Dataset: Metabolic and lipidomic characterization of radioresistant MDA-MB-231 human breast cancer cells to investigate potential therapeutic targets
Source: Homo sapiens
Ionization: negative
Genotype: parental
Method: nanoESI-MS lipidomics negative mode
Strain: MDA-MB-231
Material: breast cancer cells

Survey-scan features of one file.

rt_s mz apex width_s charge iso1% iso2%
1 563.2 1.4e4 2 - - -
2 788.6 8.3e3 2 - - -
2 608.6 5.8e3 2 - - -
2 586.3 6.0e3 2 - - -
3 584.4 9.1e3 6 - - -
3 787.8 7.0e3 8 - - -
3 562.9 1.4e4 6 - - -
3 786.3 1.1e4 5 - - -
4 761.3 6.1e3 5 - - -
4 578.1 6.1e3 6 - - -
5 594.3 9.2e3 2 - - -
5 885.6 8.9e3 3 - - -
5 562.0 8.2e3 16 - - -
5 760.7 6.7e3 2 - - -
5 535.0 8.6e3 11 - - -
5 587.1 7.5e3 6 - - -
5 585.9 6.1e3 3 - - -
5 561.1 6.6e3 2 - - -
5 562.0 7.2e3 8 - - -
5 534.7 6.3e3 1 - - -
6 596.3 6.0e3 7 - - -
6 610.2 6.2e3 7 - - -
6 786.5 9.3e3 2 - - -
6 760.1 6.9e3 2 - - -
7 561.1 7.1e3 5 - - -
7 535.3 8.2e3 2 - - -
7 885.6 9.1e3 11 - - -
7 534.8 6.8e3 1 - - -
7 536.0 6.4e3 11 - - -
7 560.8 6.2e3 2 - - -
8 785.9 1.2e4 6 - - -
8 608.2 6.6e3 10 - - -
8 586.5 5.8e3 2 - - -
8 584.8 1.2e4 7 1 51 -
8 564.1 1.1e4 12 - - -
8 586.9 7.1e3 6 - - -
8 887.6 6.6e3 5 - - -
8 788.6 9.2e3 10 1 62 -
8 760.0 8.1e3 4 - - -
8 785.4 7.9e3 3 - - -
8 807.7 6.1e3 14 - - -
8 563.0 1.5e4 8 - - -
8 582.7 5.9e3 15 - - -
8 566.2 7.1e3 10 - - -
8 565.0 1.0e4 12 - - -
8 787.2 7.4e3 4 - - -
9 785.6 8.8e3 4 - - -
9 563.7 7.5e3 5 - - -
9 568.2 6.2e3 9 - - -
10 608.9 6.4e3 16 - - -
10 564.5 9.0e3 2 - - -
10 616.0 6.2e3 7 - - -
10 761.3 6.4e3 4 - - -
11 885.7 8.4e3 1 - - -
11 562.2 7.8e3 13 - - -
11 558.9 6.3e3 18 - - -
11 747.6 5.8e3 3 1 59 -
11 584.8 1.1e4 10 - - -
12 537.0 1.1e4 5 - - -
12 535.9 6.4e3 4 - - -
12 561.7 5.9e3 7 - - -
12 787.5 5.9e3 2 - - -
12 568.3 6.3e3 5 - - -
12 584.5 9.3e3 3 - - -
12 535.0 8.5e3 9 - - -
13 786.4 1.0e4 2 1 72 -
13 535.4 9.2e3 7 - - -
13 608.1 7.2e3 6 - - -
13 616.1 6.2e3 5 - - -
13 788.4 9.5e3 12 - - -
13 594.3 1.2e4 5 - - -
13 887.7 6.2e3 2 - - -
14 587.1 7.1e3 8 - - -
14 565.9 6.9e3 7 - - -
14 578.1 6.3e3 7 - - -
14 595.2 6.0e3 5 - - -
14 786.0 1.3e4 12 - - -
14 568.1 6.7e3 10 - - -
14 747.5 6.2e3 2 - - -
14 885.7 8.9e3 3 - - -
14 586.7 7.4e3 7 - - -
14 564.1 1.0e4 7 - - -
14 536.5 7.2e3 1 - - -
15 785.6 7.0e3 1 - - -
15 535.9 5.8e3 6 - - -
15 568.3 6.2e3 1 1 51 -
15 786.1 1.2e4 1 - - -
15 788.5 1.1e4 3 - - -
15 760.3 8.3e3 13 - - -
15 585.6 6.5e3 5 - - -
15 747.5 6.2e3 8 - - -
15 584.5 9.2e3 5 - - -
15 563.2 1.5e4 1 - - -
15 863.6 6.5e3 7 - - -
15 559.0 6.3e3 13 - - -
15 585.0 1.1e4 22 - - -
15 818.4 5.8e3 11 1 51 -
16 787.9 7.4e3 4 - - -
16 561.1 6.6e3 10 - - -
16 887.7 6.5e3 1 - - -
16 608.9 6.3e3 15 - - -
16 596.2 5.9e3 7 1 58 -
16 562.5 9.2e3 2 - - -
16 785.3 6.7e3 3 - - -
16 537.3 1.2e4 1 - - -
16 565.0 9.8e3 14 - - -
16 563.0 1.6e4 10 - - -
16 759.6 6.7e3 4 - - -
16 807.5 6.5e3 14 - - -
17 886.6 6.6e3 4 - - -
17 568.3 6.6e3 3 - - -
17 535.1 8.5e3 5 - - -
17 596.2 6.2e3 3 - - -
17 595.1 5.8e3 13 - - -
17 785.9 1.1e4 5 - - -
17 608.2 6.8e3 9 - - -
17 593.6 5.9e3 3 - - -
17 788.2 9.6e3 11 1 58 -
17 563.8 8.9e3 2 - - -
18 594.1 1.2e4 15 - - -
18 760.6 8.0e3 6 - - -
18 566.1 8.1e3 4 - - -
18 564.3 9.9e3 2 - - -
18 564.8 8.5e3 2 - - -
18 586.9 6.9e3 5 1 61 -
18 561.0 7.7e3 11 - - -
19 885.6 8.8e3 4 - - -
19 562.4 8.2e3 4 - - -
19 786.2 1.2e4 9 - - -
19 585.0 9.3e3 1 - - -
19 584.0 6.8e3 6 - - -
19 564.1 1.0e4 11 - - -
19 887.6 7.0e3 11 - - -
19 616.1 6.9e3 8 - - -
20 808.0 6.0e3 9 - - -
20 561.9 7.3e3 6 - - -
20 585.3 1.0e4 6 - - -
20 885.6 1.0e4 4 1 62 -
20 595.3 6.1e3 5 - - -
21 863.6 5.8e3 3 - - -
21 760.4 7.8e3 7 - - -
21 594.1 1.2e4 4 - - -
21 584.8 1.1e4 9 1 43 -
21 584.3 7.5e3 3 - - -
21 536.6 7.2e3 2 - - -
21 760.2 8.7e3 13 - - -
21 537.0 1.2e4 12 1 37 -
21 562.2 1.0e4 6 - - -
22 562.0 7.1e3 5 - - -
22 610.5 6.2e3 19 - - -
22 747.6 6.2e3 7 - - -
22 609.0 6.2e3 4 - - -
22 596.2 6.0e3 8 - - -
22 564.7 1.0e4 19 - - -
22 885.6 9.7e3 4 - - -
22 534.7 6.3e3 3 - - -
22 593.7 5.8e3 4 - - -
22 565.2 9.2e3 4 - - -
22 788.4 1.1e4 6 - - -
23 535.1 9.1e3 12 - - -
23 562.7 1.2e4 2 - - -
23 786.4 9.0e3 1 - - -
23 563.1 1.6e4 10 - - -
23 787.8 7.0e3 4 - - -
23 563.3 1.3e4 2 - - -
23 863.6 5.9e3 4 1 52 -
23 786.2 1.2e4 11 - - -
23 807.9 6.3e3 1 - - -
23 587.0 6.8e3 6 - - -
23 578.1 6.4e3 11 1 49 -
23 807.8 6.2e3 5 - - -
24 559.0 6.1e3 15 - - -
24 747.6 7.6e3 4 - - -
24 608.8 6.1e3 18 - - -
24 610.3 6.0e3 14 - - -
24 595.3 5.9e3 4 - - -
24 536.0 6.5e3 11 - - -
24 863.6 6.3e3 3 1 53 -
24 594.2 1.1e4 3 - - -
24 611.0 6.5e3 13 - - -
24 608.3 6.4e3 8 - - -
25 562.4 8.6e3 1 - - -
25 835.6 6.5e3 3 - - -
25 616.0 5.9e3 4 - - -
25 537.1 1.1e4 5 - - -
25 611.2 6.4e3 3 - - -
25 760.0 7.4e3 4 - - -
25 568.2 6.1e3 6 1 58 -
25 587.1 7.2e3 7 - - -
25 609.1 5.8e3 5 - - -
25 563.5 1.3e4 2 - - -
25 566.1 7.7e3 9 - - -
25 885.6 1.0e4 6 1 57 -
25 537.6 7.7e3 1 - - -
26 786.2 1.1e4 3 - - -
26 616.0 6.1e3 7 - - -
26 595.1 5.8e3 4 - - -
26 785.4 7.8e3 3 - - -
26 761.3 6.2e3 14 1 58 -
26 887.6 7.6e3 3 - - -
26 586.8 7.2e3 4 - - -
26 747.6 6.8e3 6 - - -
26 562.5 8.4e3 1 - - -
27 564.2 1.0e4 12 - - -
27 536.5 7.5e3 4 - - -
27 561.0 7.2e3 14 - - -
27 596.2 6.8e3 8 - - -
27 807.6 5.9e3 7 - - -
27 760.4 8.1e3 9 - - -
27 608.2 6.1e3 8 - - -
27 566.2 7.3e3 10 1 45 -
27 611.1 6.5e3 1 - - -
28 594.1 1.1e4 8 - - -
28 610.1 6.5e3 13 - - -
28 788.5 1.1e4 15 1 49 -
28 578.2 6.1e3 8 - - -
28 568.2 6.3e3 5 - - -
29 584.4 8.0e3 3 - - -
29 539.2 5.9e3 2 - - -
29 537.3 1.0e4 1 1 50 -
29 565.2 9.1e3 3 - - -
29 563.8 8.6e3 3 - - -
29 558.9 6.1e3 11 - - -
29 536.5 8.2e3 5 - - -
29 565.0 1.1e4 9 - - -
29 534.7 6.8e3 3 - - -
30 563.0 1.5e4 8 - - -
30 585.2 1.1e4 10 - - -
30 561.0 7.0e3 13 - - -
30 596.2 6.8e3 9 - - -
30 586.2 6.4e3 14 - - -
30 537.0 1.2e4 6 - - -
30 786.4 1.1e4 3 - - -
30 610.5 5.9e3 8 - - -
30 760.5 7.5e3 4 1 56 -
30 593.6 5.8e3 2 - - -
31 562.5 1.1e4 3 - - -
31 785.9 1.0e4 6 - - -
31 885.6 9.3e3 4 - - -
31 563.5 1.1e4 1 - - -
31 566.1 7.6e3 6 - - -
31 562.1 6.8e3 10 - - -
31 759.6 6.0e3 3 - - -
31 786.8 1.0e4 11 - - -
31 535.2 9.3e3 11 - - -
31 564.3 1.0e4 6 - - -
31 760.2 7.7e3 16 1 66 -
31 887.6 6.8e3 5 1 50 -
31 863.5 6.1e3 3 - - -
31 564.8 8.0e3 3 - - -
32 509.1 6.1e3 10 - - -
32 609.2 5.8e3 7 - - -
32 565.6 7.4e3 1 - - -
32 561.7 6.0e3 8 - - -
32 559.1 6.0e3 3 - - -
32 586.6 5.8e3 2 - - -
32 788.7 8.4e3 2 - - -
32 759.8 7.0e3 3 - - -
32 568.2 6.2e3 6 - - -
32 562.1 9.2e3 8 - - -
32 594.4 8.9e3 1 - - -
33 786.0 1.1e4 7 - - -
33 586.5 7.2e3 12 - - -
33 595.1 5.8e3 14 - - -
33 593.6 6.4e3 2 - - -
33 563.1 1.5e4 3 - - -
33 785.1 6.0e3 4 - - -
33 785.6 8.2e3 2 - - -
33 563.7 6.9e3 2 - - -
33 586.8 7.0e3 16 - - -
34 584.5 1.1e4 9 - - -
34 586.0 6.6e3 8 - - -
34 760.7 6.6e3 1 - - -
34 536.1 6.8e3 8 - - -
34 568.1 5.9e3 5 - - -
34 564.3 1.0e4 9 - - -
34 535.4 8.0e3 3 - - -
34 537.1 1.1e4 4 - - -
34 565.2 8.6e3 1 - - -
34 760.4 8.6e3 1 1 55 -
34 566.3 7.0e3 4 - - -
35 562.9 1.2e4 2 - - -
35 584.2 7.1e3 10 - - -
35 885.7 1.0e4 1 1 58 -
35 563.9 1.0e4 7 - - -
35 785.3 6.9e3 2 - - -
35 558.9 6.0e3 10 - - -
35 785.8 1.1e4 9 - - -
35 885.6 1.1e4 9 1 55 -
35 565.1 1.0e4 11 - - -
35 747.6 6.8e3 6 - - -
35 596.3 6.3e3 6 - - -
35 594.3 1.2e4 2 - - -
35 616.1 6.7e3 18 - - -
35 863.7 6.2e3 5 - - -
35 887.4 5.8e3 1 - - -
36 615.9 6.6e3 2 - - -
36 578.1 6.3e3 5 1 48 -
36 537.0 1.1e4 13 1 28 -
36 807.7 5.9e3 15 - - -
36 561.1 6.4e3 16 - - -
36 584.9 1.2e4 14 1 45 -
37 566.2 7.9e3 7 - - -
37 595.2 6.1e3 4 - - -
37 886.6 6.0e3 2 - - -
37 835.5 6.0e3 10 - - -
37 561.2 6.0e3 11 - - -
37 584.8 1.1e4 6 - - -
37 536.1 6.0e3 13 - - -
38 564.6 8.6e3 4 - - -
38 535.0 9.5e3 11 - - -
38 885.7 8.8e3 1 - - -
38 887.6 6.5e3 8 - - -
39 594.1 1.3e4 8 - - -
39 596.3 7.1e3 10 - - -
39 759.6 6.0e3 10 - - -
39 587.0 7.6e3 8 - - -
39 562.2 8.1e3 11 - - -
39 568.1 6.6e3 4 1 39 -
39 611.0 5.9e3 11 - - -
39 788.2 1.1e4 17 1 54 -
39 596.1 7.2e3 6 - - -
39 536.4 9.4e3 8 - - -
39 887.6 7.1e3 2 - - -
39 787.7 5.9e3 1 - - -
40 786.1 1.1e4 12 - - -
40 566.1 7.7e3 3 1 57 -
40 562.2 9.0e3 12 - - -
40 537.2 1.0e4 3 - - -
40 563.2 1.4e4 1 - - -
40 786.6 1.1e4 13 - - -
40 760.0 8.1e3 2 - - -
40 610.5 6.1e3 2 - - -
41 747.6 7.0e3 4 - - -
41 566.1 8.5e3 3 1 43 -
41 787.3 7.2e3 4 - - -
41 760.1 8.3e3 13 1 66 -
41 568.2 7.4e3 7 1 37 -
41 608.8 5.9e3 13 - - -
41 564.0 1.1e4 7 - - -
41 594.2 1.1e4 9 1 38 -
41 584.5 9.1e3 3 - - -
41 885.6 8.9e3 3 - - -
41 610.2 6.1e3 4 - - -
42 561.7 5.8e3 7 - - -
42 863.6 5.8e3 3 1 50 -
42 887.6 7.7e3 3 - - -
42 887.6 6.8e3 3 - - -
42 807.6 6.1e3 7 - - -
42 562.7 1.2e4 4 - - -
43 760.5 8.6e3 5 - - -
43 885.6 9.0e3 3 - - -
43 536.7 8.9e3 2 - - -
43 608.6 6.3e3 13 - - -
43 534.6 6.2e3 2 - - -
43 787.9 7.6e3 6 - - -
43 565.0 1.1e4 7 - - -
43 785.2 6.4e3 5 - - -
43 786.8 1.0e4 16 - - -
43 578.0 6.9e3 5 - - -
44 566.1 7.4e3 8 - - -
44 616.0 6.2e3 13 - - -
44 789.4 5.9e3 2 - - -
44 887.6 6.8e3 3 - - -
44 835.6 6.0e3 15 1 59 -
44 565.1 8.9e3 1 - - -
44 785.5 7.7e3 2 - - -
44 747.6 7.2e3 3 - - -
44 558.9 6.4e3 11 - - -
44 585.0 1.1e4 9 - - -
44 863.6 6.0e3 6 - - -
45 563.0 1.5e4 17 - - -
45 564.6 7.2e3 2 - - -
45 610.3 6.3e3 5 - - -
45 564.0 1.1e4 9 - - -
45 584.1 6.6e3 8 - - -
45 786.1 1.2e4 3 - - -
46 536.7 9.7e3 1 - - -
46 593.8 7.5e3 1 - - -
46 885.6 9.8e3 6 - - -
46 788.7 9.1e3 2 - - -
46 609.2 5.8e3 12 - - -
46 563.8 7.1e3 1 - - -
46 582.9 5.8e3 9 - - -
46 562.3 7.8e3 4 - - -
46 785.7 1.0e4 5 - - -
46 584.8 1.0e4 3 - - -
47 887.6 7.4e3 4 - - -
47 760.2 7.8e3 10 - - -
47 568.1 6.4e3 15 1 44 -
47 785.9 1.1e4 10 - - -
47 584.9 1.1e4 12 1 58 -
47 561.2 7.1e3 2 - - -
47 863.6 6.1e3 7 - - -
48 564.3 1.1e4 7 - - -
48 586.4 5.9e3 8 - - -
48 566.2 7.2e3 4 - - -
48 788.5 1.1e4 12 - - -
48 564.8 8.3e3 1 - - -
48 787.9 6.6e3 6 - - -
